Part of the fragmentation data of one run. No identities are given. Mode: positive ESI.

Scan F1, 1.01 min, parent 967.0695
254.8302 5
424.8290 6
650.8020 11
695.8523 8
768.9006 6
778.7435 9
811.9466 5
867.8022 8
867.8784 6
910.4168 6
922.0098 100
922.2530 7
923.0049 19
923.2493 7
923.8172 10
924.0206 7
925.0131 8
927.0095 10

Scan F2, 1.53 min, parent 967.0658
115.0348 18
176.0261 9
233.0769 13
319.2316 10
338.0991 14
351.2515 15
584.6843 12
662.6760 10
665.2781 11
670.6160 10
678.7534 10
701.0211 13
771.0783 12
771.4542 9
922.0081 100
922.1181 20
922.1667 13
923.0203 33

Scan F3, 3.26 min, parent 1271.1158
106.0639 17
140.0704 10
160.0439 9
192.0411 16
350.1147 100
351.1154 33
352.1209 13
355.2451 8
372.1016 18
372.1517 10
373.0957 9
388.0561 9
699.2057 13
921.9890 10
922.0259 22
1076.5979 10
1194.9268 8
1213.3234 8

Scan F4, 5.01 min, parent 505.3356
139.0797 9
243.9131 10
253.1037 9
261.1071 12
268.9056 10
291.0944 10
295.0931 9
295.2502 11
305.2040 10
320.8678 9
334.2469 10
365.8557 9
375.1765 11
387.2115 11
395.0505 9
409.1247 9
442.0611 10
505.3346 100

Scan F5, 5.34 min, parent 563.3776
84.0806 10
145.0596 13
193.0257 10
284.7467 12
293.3271 14
300.9477 10
319.0191 10
322.0192 12
375.8240 12
407.1492 10
424.9933 14
430.8282 9
449.1446 9
457.1889 11
459.1888 11
473.1199 9
528.5787 10
563.3795 100

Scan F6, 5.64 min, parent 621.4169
87.0593 14
163.2081 14
184.0730 16
188.1543 15
207.0298 12
222.9826 12
259.1448 13
266.1451 14
312.1538 13
313.0183 14
366.0114 13
389.2322 14
407.8910 12
420.2278 12
461.0387 17
563.1508 14
572.0162 12
621.4185 100

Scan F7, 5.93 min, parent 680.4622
151.0116 28
153.0606 30
177.9807 29
221.0428 27
261.1650 28
293.0309 37
321.0602 32
382.2481 33
401.8836 30
444.9540 31
538.9529 27
546.9941 26
580.1371 28
587.0619 31
598.9360 27
643.5353 32
677.6670 28
680.4605 100

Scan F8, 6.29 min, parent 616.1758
140.0656 13
180.9846 14
233.8940 10
266.1548 12
333.0413 9
337.2335 10
400.1755 10
434.9179 14
461.3760 9
465.7458 11
473.0414 12
487.0961 11
502.0333 10
515.1638 11
524.1769 12
557.1606 32
558.1553 14
616.1758 100

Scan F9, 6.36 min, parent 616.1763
107.0860 3
155.0194 3
213.1262 2
264.2804 3
311.9781 3
349.9637 3
381.2766 3
498.1519 5
543.1450 5
555.1690 6
557.0770 3
557.1625 25
557.2589 3
558.1697 14
559.1685 5
560.1691 3
614.1816 7
616.1758 100

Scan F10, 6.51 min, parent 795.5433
181.1049 16
211.0419 12
237.1461 14
257.1551 16
267.2716 13
347.1729 11
365.3044 11
475.8688 18
524.1132 12
580.1750 11
611.0710 13
615.9998 11
654.8751 20
669.3144 12
724.0710 11
733.0691 12
758.4301 12
795.5497 100

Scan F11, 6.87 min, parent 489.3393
147.0751 13
184.0756 12
191.1051 14
194.9384 12
206.0783 13
230.9966 15
263.0409 15
287.1631 16
304.9259 19
319.1960 13
350.9497 17
365.1444 13
373.9873 13
419.1834 18
419.2461 13
437.1894 14
487.6663 12
489.3390 100

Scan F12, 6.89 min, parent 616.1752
87.0463 18
145.0858 9
184.0740 22
260.0126 10
345.2087 11
357.2413 11
395.3899 9
431.1534 9
457.1328 9
496.3481 10
524.2084 11
555.6608 9
557.1674 23
558.1556 27
559.1639 14
571.3220 10
614.1876 15
616.1780 100

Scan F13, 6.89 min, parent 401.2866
79.0542 19
142.0798 13
142.1059 13
157.0630 14
177.1381 15
184.0733 14
202.9031 15
205.0238 12
209.1286 13
229.0722 13
235.9871 13
238.8540 13
242.9947 13
262.9312 11
277.1462 12
296.2957 34
303.1478 11
401.2862 100

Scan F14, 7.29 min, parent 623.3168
86.0986 17
97.0948 8
100.9919 8
184.0732 100
186.0908 8
197.0511 8
265.0068 18
283.0203 22
326.0843 8
341.3058 11
357.0618 8
381.3007 15
409.0367 8
443.2563 32
444.2578 18
461.2606 13
620.3936 8
623.3223 38

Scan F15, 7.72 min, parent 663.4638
86.0976 15
110.0688 13
121.0341 11
136.0744 15
137.0573 10
184.0733 100
185.0833 12
314.2721 12
323.2653 10
338.1801 10
366.2592 13
369.3166 11
380.4510 11
463.3642 12
477.3640 12
506.3502 10
521.3779 10
663.4688 39

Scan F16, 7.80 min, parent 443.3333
65.9677 10
117.0823 13
121.0691 10
153.9893 10
177.0962 8
181.0490 11
201.1969 11
243.0138 8
248.2480 11
257.0821 11
272.0902 10
279.0927 8
307.1696 10
341.3165 8
357.1932 13
399.1587 8
436.1963 9
443.3312 100

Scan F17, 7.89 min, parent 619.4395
86.0967 6
87.1022 6
100.9480 6
184.0738 100
185.0744 6
195.0860 6
209.9262 5
242.2708 6
269.1767 5
322.9976 6
351.2747 5
413.1399 7
485.9483 6
514.2990 6
553.2050 6
558.1573 6
616.1809 7
619.4371 27

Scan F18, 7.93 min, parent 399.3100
95.0820 10
125.0005 11
128.0863 10
139.9980 12
140.9593 11
149.1342 15
157.0784 10
186.0719 13
211.0655 10
220.1662 11
231.0244 10
240.0698 12
243.2124 10
297.2386 12
311.2385 14
363.2413 13
372.1914 10
399.3106 100

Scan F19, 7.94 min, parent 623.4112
86.1014 10
104.1040 7
124.9981 17
176.0714 8
184.0736 100
185.0808 8
211.0944 8
231.0365 7
255.1989 7
306.0908 9
311.0457 7
339.2450 8
342.9162 8
377.1319 8
450.8064 7
480.3678 8
564.2328 8
575.3933 8

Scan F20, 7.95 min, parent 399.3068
45.9584 9
80.9497 10
97.1007 17
98.9903 12
109.1013 20
154.9975 12
162.0222 14
179.0673 10
203.0878 10
213.1644 9
228.8421 9
272.1397 11
273.0981 13
289.2257 15
343.2145 8
363.0027 11
379.3161 9
399.3066 100

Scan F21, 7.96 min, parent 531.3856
109.0992 11
143.0106 6
226.8198 9
259.0174 7
259.1486 9
282.0898 9
327.2450 6
345.1691 9
361.6745 9
368.8510 9
371.1605 18
385.1730 8
399.2504 8
415.0735 7
433.1382 12
461.2643 8
472.2430 8
531.3878 100

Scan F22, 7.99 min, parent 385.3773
111.1162 20
181.0116 5
199.0344 9
213.0743 10
225.0776 6
244.1245 11
256.8654 11
324.3236 100
325.3351 7
326.3267 12
330.0484 12
344.9583 8

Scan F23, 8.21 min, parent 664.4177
90.9449 8
99.0792 9
124.1262 8
130.1008 8
135.1021 8
136.0602 10
155.0121 8
183.1197 8
184.0722 100
282.2797 10
341.3126 14
380.2763 7
457.2482 8
473.2666 7
481.3859 14
487.1052 8
516.5502 9
537.3989 8

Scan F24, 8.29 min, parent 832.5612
182.9636 13
184.0727 100
185.0747 13
204.0801 14
213.0944 12
280.8420 10
313.2683 23
315.1252 13
333.2156 11
531.4064 11
578.0226 12
580.7548 13
629.4778 13
740.3208 13
764.7995 12
771.4658 11
782.3700 10
829.5563 11

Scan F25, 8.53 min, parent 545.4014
109.1074 12
130.0849 17
139.0422 16
181.1586 17
184.0767 22
195.1052 14
218.9259 13
230.1638 15
241.0376 14
284.3006 15
335.1308 12
349.2133 12
358.2269 12
407.3335 14
413.6526 13
454.2564 18
477.2883 17
545.4012 100

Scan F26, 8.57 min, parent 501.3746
105.0326 14
133.0992 6
194.9522 14
195.1437 9
259.1925 15
269.9363 11
301.1505 12
328.6551 11
329.2139 12
331.0993 6
350.1382 10
387.0857 10
393.1123 11
397.3091 10
402.2296 9
440.2317 11
468.4175 8
501.3765 100

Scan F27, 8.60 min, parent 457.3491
91.0585 17
100.1126 11
112.0461 10
157.0455 11
158.0185 11
184.0729 10
191.0776 13
267.2324 11
303.2654 11
311.2887 12
349.6958 12
355.2191 11
358.8060 12
376.3243 11
411.2620 14
420.9042 10
455.3098 13
457.3481 100

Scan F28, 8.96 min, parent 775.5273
105.0346 10
125.0979 9
184.0730 100
185.0829 12
186.0782 9
322.8180 10
485.3685 13
517.4303 10
615.5013 17
616.4630 10
616.4995 12
631.4435 10
651.5822 11
738.5197 9
743.4926 10
756.5144 11
772.5085 9
775.5212 10

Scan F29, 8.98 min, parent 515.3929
95.0857 19
107.9641 12
117.9614 13
119.0867 12
219.0993 12
246.1347 14
270.2830 13
275.2534 16
283.2556 11
295.0179 13
301.2164 12
399.2853 14
427.2867 14
438.8903 11
465.0769 12
470.3173 13
513.3799 21
515.3891 100

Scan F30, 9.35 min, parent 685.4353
114.1455 6
117.0904 8
125.9801 7
161.0972 5
233.1768 6
252.0549 6
299.1364 6
317.2059 7
333.1939 6
337.2301 6
343.2213 7
379.9895 6
381.2965 7
509.4007 6
558.0681 8
587.3750 6
683.4374 7
685.4344 100

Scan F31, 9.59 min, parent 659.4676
97.0670 13
121.1059 10
135.0117 12
157.0952 14
222.1104 10
229.1450 14
242.2761 12
349.2347 12
438.7978 12
439.2029 11
495.2662 100
505.3383 11
551.3251 92
551.4183 15
552.3192 24
607.3890 50
608.4047 13
659.4697 91

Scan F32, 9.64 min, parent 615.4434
137.0938 14
201.0017 16
206.9150 14
216.0494 12
229.0005 12
253.0019 11
302.7979 18
319.2311 13
347.7947 14
379.2836 13
387.2340 11
431.0166 14
530.3425 18
559.0814 14
594.1085 14
612.3937 13
613.2241 13
615.4439 100

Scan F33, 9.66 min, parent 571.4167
87.0445 14
107.9620 13
135.1158 13
168.1410 13
177.1170 12
197.1874 13
242.9204 13
329.0843 12
341.0111 15
341.2645 10
384.2518 12
386.3315 13
426.3336 16
471.5335 11
475.3267 11
511.4570 10
527.1619 13
571.4163 100

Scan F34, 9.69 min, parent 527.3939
84.0861 62
97.0673 61
103.0438 100
140.0732 62
140.9072 54
177.1147 56
189.0555 52
193.1941 63
212.0859 67
249.1035 60
329.9653 63
337.0660 76
342.9566 77
395.4223 77
409.9537 57
508.4181 69
525.3160 76
525.4344 52

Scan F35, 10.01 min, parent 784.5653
116.9983 13
124.0884 34
125.0734 13
175.1324 31
184.0727 100
186.1305 18
215.1459 16
229.1446 14
244.1583 15
264.1642 13
273.1970 13
295.1681 13
400.7563 13
517.7750 16
549.5071 14
647.4793 13
775.4183 14
782.5681 25

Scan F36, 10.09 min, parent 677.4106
107.9683 19
137.0616 17
218.0679 15
319.2823 18
383.0647 17
400.2633 20
413.0222 16
489.2838 20
495.2655 41
551.3295 100
552.3300 25
607.3894 81
608.4072 15
618.9987 17
663.4571 38
663.5470 16
675.4747 16
677.4073 41

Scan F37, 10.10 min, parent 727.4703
87.0470 4
87.0631 3
97.0692 3
145.0907 3
147.9976 3
175.1306 3
200.1269 5
203.1303 3
233.1691 3
431.2900 3
506.9313 3
516.3196 3
685.4344 100
686.4403 43
686.5118 3
687.4353 14
725.4993 4
727.4722 30

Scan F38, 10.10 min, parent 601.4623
107.0511 14
109.1052 15
125.0958 15
133.1040 12
162.0472 12
179.1414 12
181.9835 15
214.1083 13
229.1575 11
242.8524 12
249.1848 16
309.1198 12
312.9341 15
355.2231 11
386.2341 12
561.4258 11
599.3931 12
601.4611 100

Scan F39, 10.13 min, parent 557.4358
97.1004 18
107.9640 13
162.0141 17
174.9490 16
182.9715 17
185.8924 17
189.0441 17
200.8582 16
266.8491 16
268.2928 15
301.0470 13
379.1997 12
387.2422 13
403.0354 13
554.2643 12
554.4208 14
554.8835 17
557.4391 100

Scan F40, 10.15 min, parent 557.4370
82.9433 12
184.8909 21
185.8896 12
200.8638 13
222.9735 12
229.1394 14
253.1354 13
266.9854 12
311.2971 14
329.3221 14
390.3268 12
402.0781 12
427.1669 13
437.1964 13
448.1330 13
536.8477 17
555.4216 15
557.4415 100

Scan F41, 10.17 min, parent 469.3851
104.9695 8
145.1050 8
159.0172 9
184.8857 11
184.9830 7
203.0306 11
205.0154 8
242.2826 9
265.1407 10
313.1520 7
328.1222 10
371.1634 13
413.3167 8
415.3884 8
425.2918 11
425.3205 11
433.2653 12
469.3877 100

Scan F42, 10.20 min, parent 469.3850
140.9565 6
168.9848 7
184.8882 8
236.0908 7
273.1464 7
276.2136 6
302.9503 7
329.0912 6
330.8389 6
334.8099 8
341.1797 6
365.1444 6
383.8346 6
466.3717 7
466.5408 12
467.3253 8
467.4241 6
469.3846 100

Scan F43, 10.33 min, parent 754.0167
87.0440 40
137.0104 30
157.1221 22
175.1308 28
184.0723 40
200.1204 100
203.1291 74
227.1759 23
229.1405 41
252.0834 22
258.1635 89
261.1971 22
316.2061 22
351.2316 25
418.9822 22
587.9004 22
669.9375 23
754.0146 43

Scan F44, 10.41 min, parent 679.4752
101.0978 17
148.9328 16
186.1261 19
215.1483 17
215.1746 16
287.6828 17
311.2069 18
319.2039 17
331.2476 22
343.1812 16
353.1437 16
367.9619 17
406.8808 16
612.3849 17
663.4715 24
664.4595 19
677.4122 100
677.5310 16

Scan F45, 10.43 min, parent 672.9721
87.0454 74
157.1219 66
177.1278 52
206.1442 100
215.1685 41
233.1724 74
235.1704 41
259.9777 42
445.1511 41
608.9996 39
615.5679 39
634.8309 41
646.9184 45
649.3019 38
669.9280 75
670.2821 43
670.9387 44
672.9713 38

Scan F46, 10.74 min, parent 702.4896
175.1335 40
177.1224 46
200.1212 46
206.1413 100
207.1416 52
215.1647 66
243.1563 47
265.2479 41
293.1909 44
343.0153 42
467.3179 47
469.8222 43
556.5573 45
559.5110 84
632.9944 53
698.4529 74
699.3916 44
700.5884 46

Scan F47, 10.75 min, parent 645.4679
120.0823 12
133.0856 12
174.9439 11
179.1228 12
197.1261 16
216.9193 12
278.0307 14
280.9019 15
313.2752 11
389.2305 32
391.2311 12
435.6687 12
460.1941 12
465.7501 11
479.1963 12
625.6979 12
641.9323 13
645.4711 100

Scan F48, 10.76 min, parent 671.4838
87.0441 18
101.0557 15
126.0603 15
163.0051 16
205.9586 13
215.1654 12
216.1726 16
216.9361 16
250.9671 17
311.3115 14
335.2142 13
385.1956 14
488.8746 13
533.4007 13
646.4579 14
669.4267 27
669.9365 28
671.4828 100

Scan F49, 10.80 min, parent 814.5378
186.1265 15
200.1184 33
203.1291 22
206.1335 16
207.9986 13
229.1439 15
258.1548 17
273.1807 14
287.1812 15
289.1992 14
475.2812 14
478.7632 13
611.3931 13
646.4707 14
692.0269 13
739.7991 14
778.0364 14
814.5311 100

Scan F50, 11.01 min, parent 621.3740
109.0057 19
118.0889 15
158.0963 14
158.9588 11
171.0614 12
242.3046 14
313.1804 100
314.1791 24
315.1755 24
341.1842 13
371.1447 12
477.3231 11
553.3878 74
554.3964 24
563.0618 13
619.3686 51
619.4327 16
621.3704 15

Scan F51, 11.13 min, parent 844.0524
87.0433 32
89.0512 14
186.1279 18
200.1240 28
229.1423 13
231.2589 13
242.2820 13
255.1562 13
258.1654 20
261.1657 13
287.1874 19
404.9484 16
493.0442 16
603.6473 13
841.0570 29
841.5873 14
842.0740 14
844.0522 100

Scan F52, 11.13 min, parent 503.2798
119.8577 11
120.0798 10
184.8879 12
222.1427 11
222.8632 12
252.8768 16
279.9124 13
341.1865 11
349.3494 10
366.9769 11
396.0691 14
402.2168 11
457.2337 11
457.2801 17
458.2757 12
501.2615 13
501.4307 11
503.2769 100

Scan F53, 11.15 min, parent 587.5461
80.9494 4
96.9221 5
128.9533 6
134.0133 5
140.9091 5
163.9960 5
188.0667 4
294.2221 5
310.6973 4
328.9935 4
390.2635 4
400.6598 4
401.1972 5
427.1746 4
461.1188 5
522.1887 5
585.4765 4
587.5428 100

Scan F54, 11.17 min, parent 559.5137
82.9431 6
87.0442 7
160.0311 6
162.0517 8
200.9508 6
201.1988 8
216.9219 6
216.9501 6
242.8423 9
311.2860 7
327.2145 6
359.2120 7
430.8511 7
439.8472 6
515.3137 9
536.8394 7
557.4341 6
559.5145 100

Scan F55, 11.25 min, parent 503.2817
162.0499 13
184.8918 8
195.0026 12
202.8950 9
203.9299 11
216.9247 11
275.0823 10
279.1559 11
336.9676 11
341.1953 8
365.0390 12
399.2357 17
400.2198 9
457.2820 31
458.2845 15
501.2593 9
501.3289 15
503.2799 100

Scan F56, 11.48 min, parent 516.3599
80.9497 44
101.0678 40
107.9663 65
148.9764 29
154.9628 46
158.9925 32
175.0336 29
176.0634 76
184.8941 31
219.0731 30
252.9712 29
304.1565 34
421.1989 31
431.2287 29
507.3170 32
513.3238 46
513.4110 34
516.3585 100

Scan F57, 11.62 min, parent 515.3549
90.9752 11
135.0015 13
155.0293 11
167.0397 11
175.9483 14
191.0695 15
262.9442 11
267.1578 15
302.1554 13
313.1907 15
350.2427 17
363.7141 12
426.7894 15
473.2705 11
496.1092 11
513.3636 12
513.5046 13
515.3530 100

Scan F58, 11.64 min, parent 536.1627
107.9672 13
223.0715 14
225.0459 13
239.0941 26
266.0120 13
281.0496 27
282.2768 39
283.0467 19
284.2901 12
299.0619 100
300.0623 25
301.0643 15
344.9796 20
345.9746 17
346.9763 14
415.0356 26
416.0367 14
417.0254 13

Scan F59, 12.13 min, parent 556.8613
90.9790 74
135.0027 77
158.9673 97
162.0471 89
162.9975 95
170.9625 100
175.0044 78
204.9841 74
246.8431 82
280.1727 69
283.2656 72
295.0827 81
312.0380 74
347.1618 69
419.1772 72
421.1820 73
444.9830 70
553.3447 85

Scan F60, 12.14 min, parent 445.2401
90.9790 11
119.9516 12
140.0495 11
149.0538 12
158.9621 20
162.9924 13
169.9866 11
170.9625 12
203.1299 9
248.1472 10
258.8985 12
281.0152 12
378.2398 12
389.3108 9
399.2256 18
443.2194 10
443.3058 17
445.2432 100

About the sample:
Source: Mus musculus
MS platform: maXis
Preparation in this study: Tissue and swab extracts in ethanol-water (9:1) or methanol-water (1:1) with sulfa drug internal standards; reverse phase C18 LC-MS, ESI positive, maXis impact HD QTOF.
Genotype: specific pathogen free
Method: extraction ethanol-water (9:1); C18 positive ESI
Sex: female
Health: healthy
Extract: ethanol-water (9:1)
Data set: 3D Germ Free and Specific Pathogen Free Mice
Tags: mouse
